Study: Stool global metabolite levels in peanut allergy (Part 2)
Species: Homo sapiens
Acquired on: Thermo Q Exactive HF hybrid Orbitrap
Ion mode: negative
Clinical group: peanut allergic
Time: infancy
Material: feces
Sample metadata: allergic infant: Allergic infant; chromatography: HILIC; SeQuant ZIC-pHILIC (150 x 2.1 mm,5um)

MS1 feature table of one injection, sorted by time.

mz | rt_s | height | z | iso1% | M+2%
467.2106 | 202 | 7.5e4 | - | - | -
548.2985 | 202 | 7.1e4 | - | - | -
257.0943 | 202 | 5.3e4 | - | - | -
230.1031 | 202 | 4.9e4 | - | - | -
277.1558 | 203 | 3.5e5 | 1 | 11 | -
503.2510 | 203 | 2.8e5 | 1 | 27 | -
231.0515 | 203 | 2.5e5 | - | - | -
449.3275 | 203 | 2.1e5 | 1 | 29 | -
230.0128 | 203 | 2.1e5 | - | - | -
224.0616 | 203 | 1.9e5 | - | - | -
220.0938 | 203 | 1.9e5 | - | - | -
273.1166 | 203 | 1.7e5 | - | - | -
213.0554 | 203 | 1.5e5 | - | - | -
173.0814 | 203 | 1.4e5 | - | - | -
252.9915 | 203 | 1.3e5 | - | - | -
240.9810 | 203 | 1.1e5 | - | - | -
242.1758 | 203 | 1.1e5 | - | - | -
347.1171 | 203 | 9.4e4 | - | - | -
551.2791 | 203 | 8.7e4 | - | - | -
204.9810 | 203 | 7.2e4 | - | - | -
270.9921 | 203 | 7.1e4 | - | - | -
101.0599 | 203 | 6.7e4 | - | - | -
363.2174 | 203 | 6.2e4 | - | - | -
153.0186 | 203 | 6.1e4 | - | - | -
257.1292 | 203 | 5.9e4 | - | - | -
179.0710 | 203 | 5.9e4 | - | - | -
333.2071 | 203 | 5.5e4 | - | - | -
295.1551 | 203 | 5.4e4 | - | - | -
316.6326 | 203 | 4.9e4 | - | - | -
287.0229 | 205 | 3.5e5 | - | - | -
85.0284 | 205 | 3.4e5 | - | - | -
255.1137 | 205 | 3.2e5 | - | - | -
234.0468 | 205 | 2.6e5 | - | - | -
457.1176 | 205 | 2.2e5 | - | - | -
345.1817 | 205 | 1.5e5 | - | - | -
514.2842 | 205 | 1.4e5 | - | - | -
227.5810 | 205 | 1.4e5 | - | - | -
159.1020 | 205 | 1.1e5 | - | - | -
171.1021 | 205 | 9.8e4 | - | - | -
495.3329 | 205 | 8.4e4 | - | - | -
362.1643 | 205 | 7.8e4 | - | - | -
539.3591 | 205 | 7.4e4 | - | - | -
677.3553 | 205 | 6.8e4 | - | - | -
151.0395 | 205 | 6.2e4 | - | - | -
194.9882 | 207 | 3.2e5 | - | - | -
435.3109 | 207 | 3.1e5 | - | - | -
268.5674 | 207 | 2.5e5 | - | - | -
312.1149 | 207 | 2.2e5 | - | - | -
227.0712 | 207 | 2.2e5 | - | - | -
306.1220 | 207 | 1.8e5 | - | - | -
259.0630 | 207 | 1.8e5 | - | - | -
547.2939 | 207 | 1.8e5 | - | - | -
331.1301 | 207 | 1.5e5 | - | - | -
338.1740 | 207 | 1.5e5 | - | - | -
479.3016 | 207 | 1.4e5 | - | - | -
147.0654 | 207 | 1.3e5 | - | - | -
221.6031 | 207 | 1.2e5 | - | - | -
259.1908 | 207 | 1.1e5 | - | - | -
531.2265 | 207 | 1.0e5 | - | - | -
663.3741 | 207 | 1.0e5 | - | - | -
277.1193 | 207 | 9.9e4 | - | - | -
734.3782 | 207 | 9.5e4 | - | - | -
237.1232 | 207 | 9.2e4 | - | - | -
246.1547 | 207 | 8.8e4 | - | - | -
141.0913 | 207 | 8.5e4 | - | - | -
356.1900 | 207 | 8.3e4 | - | - | -
261.6129 | 207 | 7.1e4 | - | - | -
589.3025 | 209 | 3.3e5 | 1 | 36 | -
239.1281 | 209 | 2.1e5 | - | - | -
463.3061 | 209 | 2.0e5 | 1 | 41 | -
352.1538 | 209 | 2.0e5 | - | - | -
403.2486 | 209 | 1.9e5 | - | - | -
441.2712 | 209 | 1.8e5 | - | - | -
269.1756 | 209 | 1.7e5 | - | - | -
377.2696 | 209 | 1.6e5 | - | - | -
493.2232 | 209 | 1.5e5 | - | - | -
199.0246 | 209 | 1.5e5 | - | - | -
260.5696 | 209 | 1.4e5 | - | - | -
203.0920 | 209 | 1.3e5 | - | - | -
223.0973 | 209 | 1.3e5 | - | - | -
222.1095 | 209 | 1.1e5 | - | - | -
398.1599 | 209 | 5.8e4 | - | - | -
96.9580 | 210 | 3.1e5 | - | - | -
303.1021 | 210 | 2.9e5 | - | - | -
267.5958 | 210 | 2.8e5 | - | - | -
229.1444 | 210 | 2.7e5 | - | - | -
129.0550 | 210 | 2.6e5 | - | - | -
186.0766 | 210 | 2.4e5 | - | - | -
143.0342 | 210 | 2.3e5 | - | - | -
275.1131 | 210 | 1.4e5 | - | - | -
107.8747 | 210 | 8.0e4 | - | - | -
279.1244 | 210 | 7.0e4 | - | - | -
364.9972 | 210 | 6.4e4 | - | - | -
121.7806 | 210 | 6.1e4 | - | - | -
329.1430 | 210 | 5.6e4 | - | - | -
107.8736 | 210 | 5.4e4 | - | - | -
86.3604 | 210 | 5.2e4 | - | - | -
96.2213 | 210 | 4.7e4 | - | - | -
272.1359 | 212 | 3.8e5 | - | - | -
199.0883 | 212 | 3.7e5 | - | - | -
207.0663 | 212 | 3.4e5 | - | - | -
271.1279 | 212 | 3.2e5 | - | - | -
313.1198 | 212 | 3.0e5 | - | - | -
255.1345 | 212 | 2.7e5 | - | - | -
506.2143 | 212 | 2.6e5 | - | - | -
205.0987 | 212 | 2.6e5 | - | - | -
255.1599 | 212 | 2.6e5 | - | - | -
283.1462 | 212 | 2.5e5 | - | - | -
220.0760 | 212 | 2.5e5 | - | - | -
385.1323 | 212 | 2.3e5 | - | - | -
244.1179 | 212 | 2.2e5 | - | - | -
79.9554 | 212 | 1.7e5 | - | - | -
225.0692 | 212 | 1.7e5 | - | - | -
273.1708 | 212 | 1.1e5 | - | - | -
241.6010 | 212 | 1.0e5 | - | - | -
295.6089 | 212 | 9.9e4 | - | - | -
393.1955 | 212 | 9.6e4 | - | - | -
373.1292 | 212 | 9.1e4 | - | - | -
252.0569 | 212 | 8.8e4 | - | - | -
96.9568 | 212 | 8.8e4 | - | - | -
533.2784 | 212 | 8.6e4 | - | - | -
260.0537 | 212 | 7.6e4 | - | - | -
439.2078 | 212 | 7.2e4 | - | - | -
77.8020 | 212 | 7.0e4 | - | - | -
70.6954 | 212 | 6.8e4 | - | - | -
270.1206 | 212 | 6.6e4 | - | - | -
307.1389 | 212 | 6.5e4 | - | - | -
233.0671 | 212 | 6.3e4 | - | - | -
77.7681 | 212 | 6.0e4 | - | - | -
70.6928 | 212 | 5.7e4 | - | - | -
196.0935 | 214 | 3.9e5 | - | - | -
353.1624 | 214 | 3.6e5 | - | - | -
431.1382 | 214 | 3.6e5 | - | - | -
236.0925 | 214 | 3.5e5 | - | - | -
290.1357 | 214 | 3.0e5 | - | - | -
387.1378 | 214 | 2.9e5 | - | - | -
431.2508 | 214 | 2.8e5 | - | - | -
159.0660 | 214 | 2.7e5 | - | - | -
230.1031 | 214 | 2.6e5 | - | - | -
185.0543 | 214 | 2.5e5 | - | - | -
113.2700 | 214 | 2.3e5 | - | - | -
227.1285 | 214 | 2.2e5 | - | - | -
112.7000 | 214 | 2.2e5 | - | - | -
199.0608 | 214 | 2.1e5 | - | - | -
421.2591 | 214 | 2.1e5 | - | - | -
251.1122 | 214 | 2.0e5 | - | - | -
267.1240 | 214 | 2.0e5 | - | - | -
330.2036 | 214 | 1.9e5 | - | - | -
260.1139 | 214 | 1.9e5 | - | - | -
228.1091 | 214 | 1.9e5 | - | - | -
313.1294 | 214 | 1.7e5 | - | - | -
195.0856 | 214 | 1.7e5 | - | - | -
246.0981 | 214 | 1.7e5 | - | - | -
371.1616 | 214 | 1.6e5 | - | - | -
240.0745 | 214 | 1.6e5 | - | - | -
289.0866 | 214 | 1.6e5 | - | - | -
183.1019 | 214 | 1.6e5 | - | - | -
429.2615 | 214 | 1.5e5 | - | - | -
231.0872 | 214 | 1.5e5 | - | - | -
218.0453 | 214 | 1.3e5 | - | - | -
288.1281 | 214 | 1.2e5 | - | - | -
451.3060 | 214 | 1.1e5 | - | - | -
507.1615 | 214 | 1.1e5 | - | - | -
255.5818 | 214 | 9.9e4 | - | - | -
96.2226 | 214 | 7.2e4 | - | - | -
77.9389 | 214 | 5.7e4 | - | - | -
271.1551 | 214 | 5.5e4 | - | - | -
86.3590 | 214 | 5.5e4 | - | - | -
267.1604 | 214 | 4.9e4 | - | - | -
121.7786 | 214 | 4.8e4 | - | - | -
228.0728 | 216 | 3.7e5 | - | - | -
229.1190 | 216 | 3.6e5 | - | - | -
302.1508 | 216 | 2.8e5 | - | - | -
391.2080 | 216 | 2.8e5 | - | - | -
317.1143 | 216 | 2.4e5 | - | - | -
141.0548 | 216 | 1.6e5 | - | - | -
336.6576 | 216 | 1.6e5 | - | - | -
334.1509 | 216 | 1.2e5 | - | - | -
112.9414 | 216 | 1.1e5 | - | - | -
96.9687 | 216 | 1.1e5 | - | - | -
485.2215 | 216 | 1.1e5 | - | - | -
361.1592 | 216 | 1.0e5 | - | - | -
111.0191 | 216 | 7.0e4 | - | - | -
283.1548 | 218 | 2.1e5 | 2 | 46 | -
136.0684 | 218 | 1.4e5 | - | - | -
130.0865 | 218 | 1.3e5 | - | - | -
115.0756 | 218 | 1.3e5 | - | - | -
213.9637 | 218 | 9.8e4 | - | - | -
201.0399 | 218 | 9.7e4 | - | - | -
286.1774 | 218 | 9.5e4 | - | - | -
312.1757 | 218 | 8.3e4 | - | - | -
219.0868 | 218 | 7.5e4 | - | - | -
385.1868 | 218 | 7.2e4 | - | - | -
147.0445 | 220 | 3.1e5 | - | - | -
281.1393 | 220 | 3.0e5 | - | - | -
364.1598 | 220 | 1.5e5 | - | - | -
335.6491 | 220 | 1.4e5 | - | - | -
119.0492 | 220 | 1.3e5 | - | - | -
392.1201 | 220 | 1.3e5 | - | - | -
222.0910 | 220 | 1.3e5 | - | - | -
